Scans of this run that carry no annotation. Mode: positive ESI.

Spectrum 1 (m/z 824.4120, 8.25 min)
89.0611:4 | 119.0500:1 | 123.0402:2 | 133.0846:4 | 144.0730:1 | 163.0756:2 |
177.1104:2 | 186.1185:1 | 197.0784:1 | 239.1270:1 | 385.1801:2 | 409.2191:2 |
443.2236:1 | 451.2716:1 | 509.3026:1 | 822.4462:1 | 822.5338:1 | 824.4099:100

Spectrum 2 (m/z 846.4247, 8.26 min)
80.9438:4 | 123.0450:5 | 133.0839:5 | 166.0915:4 | 177.1125:4 | 179.0719:4 |
195.1034:6 | 197.0736:5 | 237.1099:5 | 353.1970:5 | 355.1705:5 | 425.2016:4 |
439.2230:5 | 844.5394:4 | 846.4250:100

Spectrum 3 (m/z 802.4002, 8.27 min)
89.0603:2 | 123.0410:2 | 133.0844:5 | 137.0536:2 | 147.0451:2 | 159.1017:1 |
163.0779:2 | 177.1122:2 | 184.0573:1 | 193.0847:2 | 197.0773:2 | 207.1026:3 |
209.0743:1 | 221.1183:1 | 237.1082:4 | 251.1319:1 | 253.1390:1 | 265.1072:2 |
267.1213:2 | 293.1364:1 | 295.1501:1 | 311.1557:1 | 355.0695:1 | 381.1898:1 |
439.2314:1 | 441.2119:2 | 799.4075:2 | 802.3987:100

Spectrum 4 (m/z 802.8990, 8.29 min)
89.0592:3 | 123.0431:2 | 133.0836:2 | 147.0458:1 | 195.0985:2 | 197.0787:2 |
207.1025:2 | 235.1364:2 | 237.1044:2 | 251.1244:1 | 253.1061:1 | 285.1415:1 |
369.1898:1 | 399.2004:2 | 423.2061:1 | 800.1752:1 | 800.5044:2 | 801.3212:2 |
802.9008:100

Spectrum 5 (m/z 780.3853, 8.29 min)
89.0615:1 | 123.0422:3 | 133.0828:2 | 138.0631:1 | 144.0752:1 | 145.0703:1 |
163.0790:2 | 177.1142:2 | 181.0823:2 | 265.1623:1 | 277.1308:1 | 283.1090:1 |
311.1435:2 | 343.1640:1 | 369.1927:2 | 377.2687:1 | 591.2920:1 | 780.3852:100

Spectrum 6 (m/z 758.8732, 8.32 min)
89.0591:1 | 123.0432:1 | 133.0858:2 | 163.0747:1 | 177.1107:3 | 189.0912:1 |
195.1017:1 | 223.0857:1 | 233.1111:1 | 237.1134:1 | 251.1242:4 | 253.1094:1 |
295.1516:1 | 311.1481:1 | 319.1496:1 | 355.0706:1 | 383.1566:1 | 756.1159:1 |
756.4783:2 | 756.8342:3 | 757.1405:2 | 758.8730:100

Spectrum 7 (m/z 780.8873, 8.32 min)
89.0599:4 | 133.0853:4 | 137.0586:4 | 147.0429:3 | 177.1113:2 | 183.0635:2 |
225.1054:3 | 237.1077:3 | 251.1231:2 | 323.1441:3 | 419.1819:2 | 450.2555:2 |
777.4800:2 | 780.8832:100

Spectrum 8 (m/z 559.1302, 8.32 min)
123.0405:11 | 139.0387:4 | 179.0677:5 | 179.1038:4 | 193.0821:4 | 195.0956:5 |
197.0782:7 | 209.0802:4 | 211.0977:3 | 235.1273:4 | 237.1068:5 | 255.1178:6 |
267.1182:3 | 311.1355:6 | 357.0671:6 | 385.1852:3 | 559.1298:100

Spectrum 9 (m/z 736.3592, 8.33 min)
89.0609:2 | 123.0395:2 | 133.0865:3 | 144.0787:1 | 145.0656:1 | 147.0468:2 |
149.0427:1 | 207.1010:1 | 237.1108:2 | 311.1446:1 | 355.1736:1 | 736.3569:100

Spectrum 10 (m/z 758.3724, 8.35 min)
89.0620:4 | 123.0396:4 | 133.0876:3 | 137.0553:3 | 177.1115:3 | 209.0771:3 |
209.1140:3 | 323.1463:3 | 327.1490:3 | 329.1634:4 | 337.1587:3 | 369.1889:4 |
756.1420:4 | 756.4780:3 | 758.3714:100

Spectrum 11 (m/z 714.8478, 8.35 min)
89.0606:5 | 123.0429:3 | 133.0852:4 | 147.0473:2 | 183.0617:1 | 197.0745:1 |
205.1229:1 | 211.0926:2 | 237.1084:2 | 295.1509:3 | 327.1389:2 | 712.4359:2 |
714.8460:100

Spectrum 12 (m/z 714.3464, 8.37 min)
123.0784:2 | 179.0713:1 | 181.0817:3 | 195.1004:2 | 207.1014:3 | 223.0931:1 |
237.1052:2 | 251.1242:2 | 295.1576:2 | 307.1436:1 | 309.1747:2 | 311.1493:2 |
313.1559:2 | 711.3762:2 | 714.3452:100

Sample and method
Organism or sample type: Ceratotherium simum simum
MS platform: maXis
Preparation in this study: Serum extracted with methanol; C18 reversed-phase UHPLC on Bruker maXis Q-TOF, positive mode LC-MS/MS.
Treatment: undigested
Extract: methanol
Material: serum
Title: SD Zoo - Rhino serum - 2020
